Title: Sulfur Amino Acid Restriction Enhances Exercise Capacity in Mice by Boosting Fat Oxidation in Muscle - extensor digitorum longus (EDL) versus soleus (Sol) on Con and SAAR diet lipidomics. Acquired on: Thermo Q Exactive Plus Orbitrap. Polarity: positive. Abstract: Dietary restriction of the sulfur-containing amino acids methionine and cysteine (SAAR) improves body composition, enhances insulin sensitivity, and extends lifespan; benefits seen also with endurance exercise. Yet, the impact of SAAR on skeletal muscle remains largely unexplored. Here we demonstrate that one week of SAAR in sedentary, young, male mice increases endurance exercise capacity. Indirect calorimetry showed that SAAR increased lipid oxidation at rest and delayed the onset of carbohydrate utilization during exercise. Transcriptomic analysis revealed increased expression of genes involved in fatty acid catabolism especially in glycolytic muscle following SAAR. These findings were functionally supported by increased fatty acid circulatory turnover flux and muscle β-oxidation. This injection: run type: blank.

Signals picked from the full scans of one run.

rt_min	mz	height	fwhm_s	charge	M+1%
12.87	722.394	5.3e4	90	-	-
12.87	323.146	5.3e4	16	-	-
12.87	717.668	5.0e4	13	-	-
12.87	677.692	4.9e4	6	-	-
12.87	383.333	4.4e4	23	-	-
12.87	311.146	4.1e4	23	-	-
12.87	752.633	3.3e4	9	-	-
12.89	341.174	5.0e4	44	-	-
12.89	283.114	4.6e4	21	-	-
12.92	709.024	7.3e4	169	-	-
12.92	888.774	5.0e4	27	-	-
12.92	862.750	4.3e4	14	-	-
12.92	848.628	4.0e4	11	-	-
12.92	792.708	4.0e4	9	-	-
12.92	419.333	3.5e4	11	-	-
12.94	705.635	6.6e4	23	-	-
12.94	522.378	4.9e4	9	-	-
12.94	708.027	3.9e4	20	-	-
12.96	666.427	1.7e5	10	1	44
12.96	623.311	1.4e5	10	1	33
12.96	338.284	9.7e4	11	-	-
12.96	362.216	5.3e4	190	-	-
12.96	692.014	4.3e4	34	-	-
12.96	329.156	4.3e4	13	-	-
12.96	626.590	4.0e4	37	-	-
12.96	364.159	4.0e4	11	-	-
12.96	460.289	4.0e4	10	-	-
12.99	736.505	1.0e5	9	-	-
12.99	349.346	5.4e4	7	-	-
12.99	425.213	4.4e4	23	-	-
12.99	420.245	4.2e4	17	-	-
13.01	790.246	1.7e5	10	1	75
13.01	766.552	1.3e5	10	1	47
13.01	679.448	1.0e5	11	1	60
13.01	780.567	5.2e4	9	-	-
13.01	337.329	3.5e4	13	-	-
13.03	558.420	3.7e4	18	-	-
13.03	880.191	3.3e4	10	-	-
13.06	298.346	5.3e4	63	-	-
13.08	478.368	1.4e5	9	1	40
13.08	551.239	8.3e4	174	-	-
13.08	252.167	4.2e4	16	-	-
13.11	705.633	6.5e4	10	-	-
13.11	739.374	5.2e4	17	-	-
13.11	253.104	4.8e4	16	-	-
13.11	460.362	4.7e4	33	-	-
13.11	283.282	4.5e4	46	-	-
13.11	438.226	3.8e4	30	-	-
13.11	713.653	3.6e4	21	-	-
13.11	476.284	3.5e4	19	-	-
13.11	432.258	3.3e4	9	-	-
13.13	824.780	1.9e5	10	1	65
13.13	755.741	1.6e5	34	1	24
13.13	798.763	1.3e5	11	1	62
13.13	796.749	7.9e4	10	1	75
13.13	838.794	7.3e4	7	1	76
13.13	334.185	5.0e4	76	-	-
13.13	409.349	4.6e4	17	-	-
13.15	695.348	7.5e4	8	-	-
13.15	512.503	7.2e4	10	-	-
13.15	538.917	7.0e4	180	-	-
13.15	794.805	6.3e4	7	-	-
13.15	792.735	5.5e4	49	-	-
13.15	394.177	5.3e4	210	-	-
13.15	744.259	5.3e4	7	-	-
13.15	313.273	5.1e4	70	-	-
13.15	572.436	4.1e4	26	-	-
13.18	776.739	1.5e5	18	-	-
13.18	790.587	6.5e4	345	-	-
13.18	659.480	4.2e4	17	-	-
13.18	537.534	3.5e4	14	-	-
13.20	798.706	9.2e4	30	-	-
13.20	547.403	4.4e4	24	-	-
13.22	681.578	9.8e4	17	-	-
13.22	298.346	5.5e4	31	-	-
13.25	638.607	9.4e4	15	1	52
13.25	689.018	6.4e4	38	-	-
13.25	644.493	5.6e4	25	-	-
13.27	613.459	1.9e5	13	1	44
13.27	814.775	1.8e5	13	1	58
13.27	872.779	1.7e5	15	1	59
13.27	811.701	1.6e5	182	-	-
13.27	620.491	1.4e5	13	-	-
13.27	569.362	1.4e5	13	1	37
13.27	648.522	1.2e5	13	1	54
13.27	805.747	8.8e4	28	-	-
13.27	886.795	8.8e4	18	-	-
13.27	590.480	8.6e4	8	-	-
13.27	823.703	8.0e4	6	-	-
13.27	318.938	7.4e4	293	-	-
13.27	641.491	6.6e4	8	-	-
13.27	476.306	6.2e4	28	-	-
13.27	799.710	6.0e4	11	-	-
13.29	751.631	7.6e4	83	-	-
13.29	766.530	5.1e4	7	-	-
13.32	813.725	1.6e5	13	-	-
13.32	646.010	7.0e4	108	-	-
13.32	380.336	6.3e4	8	-	-
13.34	685.055	1.3e5	14	-	-
13.34	646.378	5.1e4	13	-	-
13.34	764.705	4.8e4	25	-	-
13.36	766.552	1.2e5	10	1	51
13.36	705.634	8.2e4	21	-	-
13.36	322.318	6.0e4	140	-	-
13.36	462.145	5.8e4	13	-	-
13.39	631.574	1.4e5	13	-	-
13.39	409.349	5.4e4	17	-	-
13.39	445.119	4.9e4	8	-	-
13.39	318.190	4.6e4	10	-	-
13.39	672.612	4.4e4	23	-	-
13.39	283.282	4.1e4	9	-	-
13.41	385.349	1.0e5	20	-	-
13.41	464.430	5.0e4	10	-	-
13.41	690.018	4.7e4	37	-	-
13.41	321.239	4.0e4	7	-	-
13.41	490.315	3.7e4	7	-	-
13.43	760.199	6.4e4	13	-	-
13.43	568.565	5.7e4	6	-	-
13.43	378.211	5.4e4	53	-	-
13.43	366.108	5.2e4	21	-	-
13.43	696.697	4.8e4	9	-	-
13.43	419.224	4.4e4	11	-	-
13.43	420.245	4.1e4	13	-	-
13.46	573.521	1.0e5	9	-	-
13.46	725.099	8.0e4	9	-	-
13.46	397.349	6.1e4	51	-	-
13.46	295.114	5.5e4	24	-	-
13.46	441.187	5.3e4	57	-	-
13.46	261.148	4.6e4	10	-	-
13.48	411.364	6.8e4	60	-	-
13.48	750.744	6.4e4	30	-	-
13.48	520.332	4.3e4	13	-	-
13.48	547.288	4.2e4	16	-	-
13.51	700.234	1.1e5	7	1	53
13.51	572.436	6.2e4	93	-	-
13.53	569.384	2.0e5	10	1	37
13.53	520.435	1.2e5	13	-	-
13.53	546.451	1.0e5	10	-	-
13.53	768.531	1.0e5	10	-	-
13.53	547.402	8.3e4	23	-	-
13.53	548.466	7.6e4	10	-	-
13.53	697.643	7.2e4	118	-	-
13.53	307.190	7.0e4	13	-	-
13.53	828.718	6.2e4	40	-	-
13.53	739.644	4.3e4	11	-	-
13.55	538.555	1.5e5	10	-	-
13.55	521.528	1.3e5	10	-	-
13.55	705.634	6.6e4	36	-	-
13.58	679.670	1.5e5	10	1	39
13.58	538.519	6.1e4	9	-	-
13.58	706.591	5.3e4	34	-	-
13.58	589.947	4.8e4	21	-	-
13.58	558.420	4.7e4	14	-	-
13.60	711.638	1.4e5	17	1	53
13.60	736.504	1.2e5	10	-	-
13.60	461.361	5.0e4	11	-	-
13.62	362.216	4.7e4	17	-	-
13.62	421.349	3.8e4	13	-	-
13.65	647.569	5.4e4	20	-	-
13.65	628.498	4.8e4	33	-	-
13.65	518.259	4.4e4	33	-	-
13.67	798.743	1.0e5	17	1	45
13.67	721.620	8.7e4	11	-	-
13.70	981.858	1.5e5	20	1	74
13.70	516.425	1.4e5	10	-	-
13.70	864.266	1.0e5	9	1	75
13.70	627.286	6.1e4	9	-	-
13.70	780.790	5.5e4	10	-	-
13.70	632.276	5.1e4	7	-	-
13.72	651.566	1.4e5	13	1	47
13.72	803.542	3.8e4	11	-	-
13.74	423.364	5.0e4	24	-	-
13.74	676.679	5.0e4	10	-	-
13.74	904.691	4.9e4	43	-	-
13.74	371.326	3.9e4	17	-	-
13.77	427.377	1.0e5	21	-	-
13.77	600.467	6.8e4	124	-	-
13.77	800.585	5.6e4	13	-	-
13.77	449.336	5.5e4	58	-	-
13.77	692.014	5.1e4	24	-	-
13.77	293.208	4.8e4	13	-	-
13.77	522.596	4.5e4	13	-	-
13.77	344.315	4.3e4	23	-	-
13.77	831.772	3.8e4	7	-	-
13.79	449.359	8.7e4	13	-	-
13.79	834.728	6.8e4	47	-	-
13.79	429.239	5.5e4	16	-	-
13.79	813.762	4.6e4	6	-	-
13.81	694.459	7.7e4	13	-	-
13.81	540.534	5.7e4	10	-	-
13.81	498.469	5.5e4	11	-	-
13.81	420.245	4.9e4	41	-	-
13.81	840.775	4.6e4	16	-	-
13.81	602.353	4.3e4	30	-	-
13.81	547.287	3.7e4	11	-	-
13.81	542.425	3.6e4	14	-	-
13.81	446.310	3.5e4	11	-	-
13.84	425.380	5.9e4	77	-	-
13.84	381.383	4.4e4	6	-	-
13.84	430.258	4.3e4	44	-	-
